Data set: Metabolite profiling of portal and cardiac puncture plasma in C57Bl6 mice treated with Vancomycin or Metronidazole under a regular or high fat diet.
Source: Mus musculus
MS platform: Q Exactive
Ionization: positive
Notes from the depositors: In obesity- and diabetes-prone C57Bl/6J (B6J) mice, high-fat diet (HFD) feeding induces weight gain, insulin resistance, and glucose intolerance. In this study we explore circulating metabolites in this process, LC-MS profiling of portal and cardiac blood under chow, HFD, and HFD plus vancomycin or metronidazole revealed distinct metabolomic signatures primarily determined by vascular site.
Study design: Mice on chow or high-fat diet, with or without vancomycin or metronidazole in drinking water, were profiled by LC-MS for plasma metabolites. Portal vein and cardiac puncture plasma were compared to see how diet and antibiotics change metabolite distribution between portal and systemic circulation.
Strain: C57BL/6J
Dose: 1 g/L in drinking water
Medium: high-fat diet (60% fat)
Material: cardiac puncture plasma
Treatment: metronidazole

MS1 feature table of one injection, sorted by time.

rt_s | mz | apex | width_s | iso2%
121 | 713.060 | 1.4e6 | 9 | 86
121 | 336.050 | 6.6e5 | 9 | -
121 | 709.066 | 6.3e5 | 9 | -
121 | 448.048 | 5.7e5 | 9 | -
121 | 342.042 | 4.8e5 | 10 | -
121 | 285.045 | 4.7e5 | 7 | -
121 | 177.042 | 3.9e5 | 8 | -
121 | 283.173 | 3.9e5 | 10 | -
121 | 283.048 | 3.1e5 | 6 | -
121 | 276.128 | 2.5e5 | 6 | -
121 | 395.045 | 1.7e5 | 6 | -
121 | 711.063 | 1.2e6 | 9 | -
121 | 446.051 | 7.9e5 | 9 | -
121 | 499.054 | 6.7e5 | 9 | -
121 | 501.051 | 5.4e5 | 8 | -
121 | 497.057 | 5.3e5 | 6 | -
121 | 393.047 | 3.8e5 | 4 | -
121 | 391.050 | 3.5e5 | 9 | -
121 | 719.052 | 3.3e5 | 5 | -
121 | 287.042 | 3.3e5 | 5 | -
121 | 442.057 | 3.0e5 | 9 | -
121 | 223.987 | 2.6e5 | 16 | -
121 | 450.045 | 2.1e5 | 9 | -
121 | 86.096 | 2.1e5 | 5 | -
121 | 74.096 | 2.5e6 | 4 | -
121 | 338.047 | 1.3e6 | 9 | -
121 | 444.054 | 8.1e5 | 8 | -
121 | 717.054 | 6.3e5 | 8 | -
121 | 179.039 | 4.2e5 | 7 | -
121 | 503.048 | 2.3e5 | 9 | -
122 | 186.980 | 2.0e5 | 10 | -
123 | 232.153 | 1.4e6 | 8 | -
123 | 370.352 | 3.7e5 | 15 | -
123 | 460.266 | 3.7e5 | 10 | -
123 | 350.251 | 2.6e5 | 12 | -
123 | 478.194 | 2.0e5 | 9 | -
124 | 256.174 | 5.6e5 | 17 | -
124 | 102.127 | 4.5e5 | 10 | -
124 | 184.985 | 4.4e5 | 12 | -
124 | 85.039 | 2.3e5 | 15 | -
124 | 369.349 | 1.2e6 | 15 | -
124 | 233.156 | 2.1e5 | 6 | -
125 | 240.179 | 1.7e5 | 11 | -
127 | 130.060 | 5.0e5 | 19 | -
128 | 123.080 | 1.3e6 | 8 | -
129 | 250.986 | 2.9e5 | 16 | -
131 | 172.071 | 2.0e6 | 8 | -
131 | 624.442 | 2.0e5 | 6 | -
133 | 269.173 | 4.1e5 | 10 | -
134 | 225.998 | 1.7e6 | 6 | 9
134 | 333.188 | 4.0e5 | 6 | -
135 | 289.162 | 5.0e5 | 8 | -
135 | 253.141 | 2.8e5 | 13 | -
135 | 306.189 | 2.6e5 | 6 | -
135 | 271.152 | 2.0e6 | 6 | -
137 | 371.121 | 2.9e5 | 5 | -
137 | 313.160 | 1.8e6 | 4 | -
137 | 336.235 | 1.1e6 | 5 | -
137 | 372.125 | 1.1e6 | 7 | -
138 | 203.090 | 2.1e6 | 7 | -
138 | 253.118 | 5.2e5 | 6 | -
138 | 112.075 | 2.3e5 | 10 | -
138 | 220.117 | 1.6e6 | 13 | -
138 | 380.334 | 3.3e5 | 2 | -
138 | 489.206 | 2.4e5 | 2 | -
138 | 163.074 | 2.0e5 | 5 | -
138 | 158.153 | 1.8e5 | 7 | -
138 | 173.080 | 1.8e6 | 2 | -
138 | 277.162 | 1.3e6 | 2 | -
138 | 155.069 | 1.2e6 | 3 | -
138 | 248.147 | 1.2e6 | 7 | -
138 | 234.132 | 1.0e6 | 3 | -
138 | 137.059 | 1.0e6 | 3 | -
138 | 299.144 | 3.8e5 | 3 | -
138 | 149.059 | 3.6e5 | 4 | -
138 | 121.064 | 2.8e5 | 4 | -
138 | 391.147 | 2.3e5 | 3 | -
138 | 266.137 | 1.8e5 | 7 | -
138 | 315.131 | 9.2e5 | 3 | -
138 | 159.064 | 7.2e5 | 2 | -
138 | 256.225 | 7.1e5 | 2 | -
138 | 261.131 | 6.5e5 | 3 | -
138 | 150.090 | 3.6e5 | 2 | -
138 | 141.054 | 3.5e5 | 3 | -
138 | 373.137 | 2.7e5 | 2 | -
138 | 127.075 | 2.6e5 | 3 | -
138 | 205.106 | 2.4e5 | 4 | -
138 | 105.069 | 2.4e5 | 5 | -
138 | 347.157 | 2.2e5 | 2 | -
138 | 344.093 | 2.0e5 | 2 | -
139 | 173.116 | 1.8e6 | 3 | -
139 | 155.106 | 1.4e6 | 3 | -
139 | 225.111 | 9.9e5 | 3 | 21
139 | 137.095 | 5.2e5 | 3 | -
139 | 209.116 | 3.7e5 | 5 | -
139 | 172.169 | 3.3e5 | 2 | -
139 | 258.204 | 2.9e5 | 2 | -
139 | 109.101 | 2.2e5 | 2 | -
139 | 363.152 | 1.7e5 | 3 | -
139 | 211.168 | 1.4e6 | 2 | -
139 | 141.090 | 1.4e6 | 5 | -
139 | 193.158 | 1.1e6 | 2 | -
139 | 273.251 | 8.3e5 | 2 | -
139 | 197.152 | 5.4e5 | 2 | -
139 | 95.085 | 4.6e5 | 4 | -
139 | 190.143 | 4.1e5 | 2 | -
139 | 278.158 | 3.8e5 | 3 | -
139 | 303.178 | 3.6e5 | 2 | -
139 | 377.168 | 3.6e5 | 4 | -
139 | 326.302 | 2.9e5 | 2 | -
139 | 181.085 | 2.8e5 | 5 | -
139 | 119.085 | 2.5e5 | 3 | -
139 | 250.176 | 2.4e5 | 2 | -
139 | 328.318 | 2.3e5 | 2 | -
139 | 265.080 | 1.9e5 | 2 | -
139 | 152.070 | 1.9e5 | 8 | -
139 | 161.131 | 1.8e5 | 2 | -
139 | 154.085 | 1.7e5 | 4 | -
139 | 324.287 | 1.7e5 | 2 | -
139 | 285.129 | 1.5e6 | 3 | -
139 | 153.090 | 1.5e6 | 2 | -
139 | 224.184 | 8.9e5 | 3 | -
139 | 131.106 | 6.6e5 | 2 | -
139 | 242.210 | 5.7e5 | 6 | -
139 | 217.161 | 5.1e5 | 4 | -
139 | 175.147 | 4.9e5 | 2 | -
139 | 105.090 | 4.8e5 | 3 | -
139 | 87.080 | 4.7e5 | 3 | -
139 | 452.391 | 4.6e5 | 3 | -
139 | 73.064 | 4.2e5 | 3 | -
139 | 166.085 | 4.1e5 | 2 | -
139 | 559.170 | 4.1e5 | 2 | -
139 | 179.142 | 3.7e5 | 2 | -
139 | 540.231 | 3.3e5 | 2 | -
139 | 81.069 | 3.2e5 | 4 | -
139 | 300.287 | 3.1e5 | 2 | -
139 | 466.407 | 2.7e5 | 2 | -
139 | 345.142 | 2.6e5 | 3 | -
139 | 253.103 | 2.2e5 | 5 | -
140 | 246.058 | 1.1e6 | 2 | -
140 | 149.095 | 2.9e5 | 4 | -
140 | 346.145 | 2.8e5 | 2 | -
140 | 185.030 | 2.4e5 | 9 | -
140 | 191.127 | 2.3e5 | 4 | -
140 | 287.084 | 1.8e5 | 2 | -
140 | 195.101 | 1.9e6 | 5 | -
140 | 144.981 | 9.4e5 | 2 | -
140 | 200.163 | 5.8e5 | 3 | -
140 | 279.091 | 5.8e5 | 2 | -
140 | 232.124 | 5.2e5 | 7 | -
140 | 146.979 | 4.7e5 | 2 | -
140 | 438.376 | 3.9e5 | 3 | -
140 | 182.018 | 3.2e5 | 3 | -
140 | 145.060 | 3.1e5 | 3 | -
140 | 224.090 | 2.1e5 | 2 | -
140 | 218.153 | 1.8e5 | 2 | -
140 | 363.217 | 1.7e5 | 11 | -
140 | 272.256 | 1.6e5 | 2 | -
140 | 177.090 | 1.6e6 | 5 | -
140 | 276.178 | 1.2e6 | 5 | -
140 | 308.204 | 1.0e6 | 5 | -
140 | 253.052 | 8.9e5 | 3 | -
140 | 232.068 | 7.7e5 | 4 | -
140 | 230.173 | 6.7e5 | 2 | -
140 | 212.163 | 5.5e5 | 2 | -
140 | 189.063 | 3.6e5 | 4 | -
140 | 252.215 | 2.3e5 | 2 | -
140 | 249.151 | 1.9e5 | 5 | -
141 | 370.059 | 6.6e5 | 2 | -
141 | 159.101 | 3.1e5 | 4 | -
141 | 139.075 | 8.3e5 | 4 | -
141 | 424.360 | 4.7e5 | 4 | -
141 | 249.031 | 4.1e5 | 3 | -
141 | 276.128 | 2.4e5 | 4 | -
142 | 342.064 | 1.3e6 | 4 | 4
142 | 186.148 | 3.4e5 | 10 | -
142 | 210.111 | 2.4e5 | 5 | -
142 | 274.076 | 2.8e6 | 7 | -
142 | 198.148 | 4.8e5 | 4 | -
142 | 191.105 | 4.4e5 | 6 | -
142 | 216.158 | 6.5e5 | 6 | -
143 | 361.136 | 1.3e6 | 10 | -
143 | 149.026 | 6.3e5 | 7 | -
143 | 242.173 | 4.0e5 | 4 | -
143 | 302.230 | 4.7e5 | 6 | -
143 | 171.050 | 2.8e5 | 7 | -
144 | 203.076 | 8.5e5 | 8 | 5
144 | 217.055 | 9.4e5 | 10 | -
144 | 369.349 | 6.6e5 | 32 | -
144 | 128.045 | 6.1e5 | 8 | -
144 | 394.219 | 1.3e6 | 6 | 3
144 | 172.132 | 1.1e6 | 6 | -
144 | 174.050 | 8.9e5 | 10 | -
144 | 212.090 | 2.5e5 | 10 | -
145 | 184.132 | 4.1e5 | 8 | -
145 | 269.184 | 3.5e5 | 24 | -
145 | 362.140 | 2.4e5 | 9 | -
146 | 219.021 | 2.6e5 | 4 | -
147 | 288.215 | 7.0e5 | 6 | -
147 | 202.143 | 3.9e5 | 10 | -
147 | 223.987 | 3.9e5 | 47 | -
147 | 287.184 | 2.9e5 | 6 | -
147 | 137.070 | 2.3e5 | 6 | -
148 | 173.164 | 1.6e5 | 6 | -
149 | 258.095 | 1.8e5 | 14 | -
150 | 86.096 | 4.7e5 | 18 | -
150 | 188.127 | 4.8e5 | 11 | -
150 | 216.194 | 1.2e6 | 7 | -
150 | 274.199 | 7.0e5 | 9 | -
150 | 256.189 | 1.7e5 | 9 | -
151 | 174.086 | 2.1e5 | 11 | -
152 | 170.117 | 9.9e5 | 11 | -
152 | 123.055 | 2.1e5 | 10 | -
152 | 258.058 | 2.3e6 | 8 | -
152 | 217.198 | 1.7e5 | 7 | -
153 | 242.173 | 3.3e5 | 12 | -
153 | 127.049 | 1.2e6 | 7 | -
153 | 463.853 | 2.2e5 | 12 | -
153 | 157.035 | 1.7e5 | 14 | -
154 | 288.198 | 1.1e6 | 18 | -
154 | 372.125 | 2.4e5 | 14 | -
154 | 223.025 | 6.3e5 | 21 | -
154 | 114.029 | 3.4e5 | 14 | -
154 | 295.046 | 2.5e5 | 20 | -
154 | 171.075 | 7.3e5 | 15 | -
155 | 128.106 | 2.6e5 | 22 | -
155 | 461.855 | 2.4e5 | 13 | -
155 | 132.101 | 2.2e6 | 18 | -
155 | 251.183 | 4.4e5 | 14 | -
155 | 177.090 | 9.5e5 | 9 | -
156 | 172.080 | 3.1e5 | 7 | -
156 | 172.062 | 4.3e5 | 2 | -
157 | 128.045 | 1.3e6 | 11 | -
157 | 156.101 | 1.1e6 | 18 | -
157 | 288.079 | 2.1e5 | 10 | -
157 | 113.034 | 8.7e5 | 5 | -
157 | 158.092 | 3.0e5 | 12 | -
157 | 244.062 | 2.1e5 | 55 | -
158 | 127.049 | 1.1e6 | 2 | -
158 | 247.053 | 9.5e5 | 10 | -
158 | 151.005 | 8.0e5 | 21 | -
158 | 135.080 | 4.6e5 | 15 | -
158 | 299.147 | 4.8e5 | 17 | -
158 | 332.252 | 4.6e5 | 17 | -
158 | 319.126 | 2.3e5 | 14 | -
158 | 250.986 | 3.2e5 | 56 | -
158 | 260.184 | 2.4e5 | 12 | -
160 | 173.068 | 6.6e5 | 11 | -
160 | 165.075 | 3.2e5 | 16 | -
160 | 193.142 | 8.5e5 | 14 | -
161 | 186.086 | 2.0e5 | 9 | -
161 | 117.090 | 1.9e5 | 14 | -
161 | 264.132 | 1.7e5 | 15 | -
161 | 200.127 | 3.3e5 | 15 | -
161 | 228.158 | 3.0e5 | 13 | -
161 | 784.659 | 2.5e5 | 13 | -
162 | 135.101 | 4.1e5 | 33 | -
162 | 501.051 | 1.9e5 | 57 | -
162 | 220.078 | 2.1e5 | 14 | -
164 | 236.101 | 2.2e5 | 15 | -
165 | 219.075 | 1.7e6 | 15 | -
165 | 221.091 | 4.1e5 | 15 | -
165 | 260.076 | 3.2e5 | 15 | -
165 | 131.533 | 5.8e5 | 1 | -
165 | 111.020 | 5.4e5 | 1 | -
165 | 174.111 | 5.2e5 | 14 | -
165 | 132.530 | 2.5e5 | 2 | -
165 | 112.017 | 2.1e5 | 1 | -
166 | 273.096 | 3.9e5 | 15 | -
166 | 194.080 | 1.8e5 | 13 | -
167 | 234.086 | 1.1e6 | 17 | -
167 | 232.117 | 2.0e5 | 30 | -
167 | 177.042 | 1.7e5 | 54 | -
168 | 186.111 | 2.6e5 | 16 | -
168 | 199.143 | 1.8e5 | 7 | -
168 | 161.080 | 1.8e5 | 17 | -
168 | 263.104 | 5.5e5 | 16 | -
168 | 259.187 | 3.2e5 | 12 | -
169 | 247.106 | 1.9e6 | 14 | -
169 | 338.047 | 5.4e5 | 57 | -
169 | 74.060 | 4.6e5 | 10 | -
169 | 233.090 | 2.8e5 | 14 | -
169 | 174.050 | 2.1e6 | 6 | -
169 | 243.096 | 6.8e5 | 20 | -
169 | 249.081 | 3.4e5 | 17 | -
172 | 294.138 | 4.2e5 | 17 | -
173 | 237.168 | 2.9e5 | 17 | -
173 | 181.052 | 7.8e5 | 18 | -
173 | 340.044 | 4.5e5 | 56 | -
173 | 165.111 | 3.0e5 | 16 | -
173 | 144.981 | 2.6e5 | 1 | -
173 | 146.979 | 1.8e5 | 1 | -
173 | 217.055 | 2.6e6 | 18 | -
173 | 174.050 | 2.2e6 | 3 | -
173 | 266.057 | 2.5e5 | 15 | -
173 | 503.312 | 2.0e5 | 19 | -
174 | 715.057 | 4.6e5 | 57 | -
174 | 174.050 | 1.9e6 | 1 | -
175 | 446.051 | 3.4e5 | 58 | -
175 | 337.173 | 2.6e5 | 21 | -
175 | 717.054 | 2.6e5 | 57 | -
176 | 700.566 | 2.3e5 | 15 | -
176 | 137.070 | 3.2e5 | 10 | -
176 | 76.272 | 2.8e5 | 5 | -
176 | 172.096 | 2.2e5 | 14 | -
176 | 158.080 | 1.7e5 | 13 | -
176 | 179.039 | 1.7e5 | 56 | -
176 | 711.063 | 4.8e5 | 57 | -
176 | 285.045 | 2.0e5 | 57 | -
178 | 76.272 | 2.8e5 | 2 | -
178 | 174.050 | 1.7e6 | 7 | -
178 | 221.120 | 6.2e5 | 20 | -
178 | 369.185 | 1.9e5 | 20 | -
179 | 114.037 | 6.8e5 | 6 | -
179 | 179.127 | 3.8e5 | 19 | -
180 | 713.060 | 5.5e5 | 57 | -
180 | 114.037 | 6.8e5 | 2 | -
181 | 117.054 | 8.2e5 | 18 | -
181 | 81.033 | 4.7e5 | 21 | -
181 | 99.043 | 4.6e5 | 21 | -
181 | 342.042 | 2.1e5 | 56 | -
182 | 336.050 | 2.7e5 | 57 | -
183 | 115.038 | 2.1e5 | 23 | -
183 | 171.050 | 2.7e5 | 17 | -
184 | 91.021 | 1.9e5 | 12 | -
184 | 203.076 | 5.5e5 | 17 | -
184 | 404.261 | 2.8e5 | 18 | -
184 | 499.054 | 2.2e5 | 57 | -
184 | 497.057 | 1.8e5 | 57 | -
184 | 131.117 | 5.5e5 | 6 | -
184 | 76.272 | 3.9e5 | 8 | -
184 | 444.054 | 3.0e5 | 57 | -
184 | 709.066 | 2.7e5 | 57 | -
184 | 448.048 | 2.4e5 | 55 | -
185 | 97.039 | 2.7e5 | 13 | -
186 | 128.045 | 4.7e5 | 10 | -
187 | 113.036 | 1.8e5 | 6 | -
187 | 114.037 | 7.5e5 | 5 | -
187 | 212.163 | 6.7e5 | 18 | -
187 | 144.981 | 4.8e5 | 1 | -
187 | 246.078 | 4.3e5 | 23 | -
187 | 146.979 | 2.8e5 | 1 | -
187 | 230.137 | 2.3e5 | 16 | -
187 | 133.049 | 3.6e5 | 23 | -
188 | 111.055 | 9.0e5 | 2 | -
189 | 74.096 | 6.4e5 | 6 | -
189 | 131.117 | 6.1e5 | 5 | -
189 | 143.044 | 1.8e5 | 17 | -
189 | 76.271 | 4.0e5 | 6 | -
189 | 76.271 | 2.5e5 | 2 | -
190 | 347.121 | 1.2e6 | 20 | -
190 | 111.055 | 9.2e5 | 2 | -
190 | 113.036 | 1.9e5 | 3 | -
190 | 208.096 | 1.7e5 | 13 | -
190 | 154.060 | 2.2e5 | 21 | -
190 | 114.037 | 7.7e5 | 1 | -
191 | 251.101 | 4.3e5 | 13 | -
191 | 128.045 | 4.9e5 | 8 | -
191 | 76.271 | 3.1e5 | 2 | -
191 | 348.124 | 2.7e5 | 19 | -
191 | 111.055 | 8.2e5 | 2 | -
192 | 194.047 | 4.4e5 | 10 | -
192 | 114.037 | 6.4e5 | 2 | -
193 | 142.085 | 3.4e5 | 16 | -
193 | 286.210 | 2.5e6 | 20 | 2
193 | 100.075 | 1.8e6 | 10 | -
193 | 269.184 | 1.4e6 | 19 | -
193 | 114.037 | 6.3e5 | 1 | -
193 | 131.117 | 6.3e5 | 10 | -
193 | 224.090 | 2.1e5 | 10 | -
194 | 86.096 | 3.8e5 | 22 | -
195 | 79.021 | 3.6e5 | 9 | -
195 | 291.168 | 1.7e6 | 17 | 2
195 | 331.268 | 2.3e5 | 20 | -
195 | 223.153 | 6.6e5 | 20 | -
195 | 76.272 | 5.0e5 | 7 | -
196 | 668.453 | 3.5e5 | 19 | -
196 | 146.080 | 3.4e5 | 18 | -
196 | 76.384 | 1.8e5 | 24 | -
197 | 76.272 | 4.7e5 | 5 | -
197 | 708.445 | 2.6e5 | 16 | -
197 | 689.472 | 2.2e5 | 29 | -
198 | 100.075 | 1.2e6 | 5 | -
198 | 731.521 | 3.2e5 | 16 | -
198 | 76.271 | 3.0e5 | 4 | -
198 | 74.351 | 2.2e5 | 2 | -
200 | 685.168 | 1.1e6 | 13 | -
200 | 687.166 | 4.0e5 | 13 | -
200 | 74.351 | 3.3e5 | 2 | -
200 | 74.350 | 2.0e5 | 2 | -
201 | 686.171 | 4.4e5 | 13 | -
202 | 144.981 | 8.6e5 | 1 | -
202 | 146.979 | 4.0e5 | 1 | -
202 | 114.091 | 4.8e5 | 4 | -
202 | 665.164 | 2.6e5 | 7 | -
202 | 632.166 | 2.2e6 | 11 | 11
202 | 79.021 | 2.9e5 | 1 | -
202 | 673.176 | 2.6e5 | 9 | -
202 | 74.350 | 2.2e5 | 4 | -
202 | 652.148 | 1.7e6 | 10 | 29
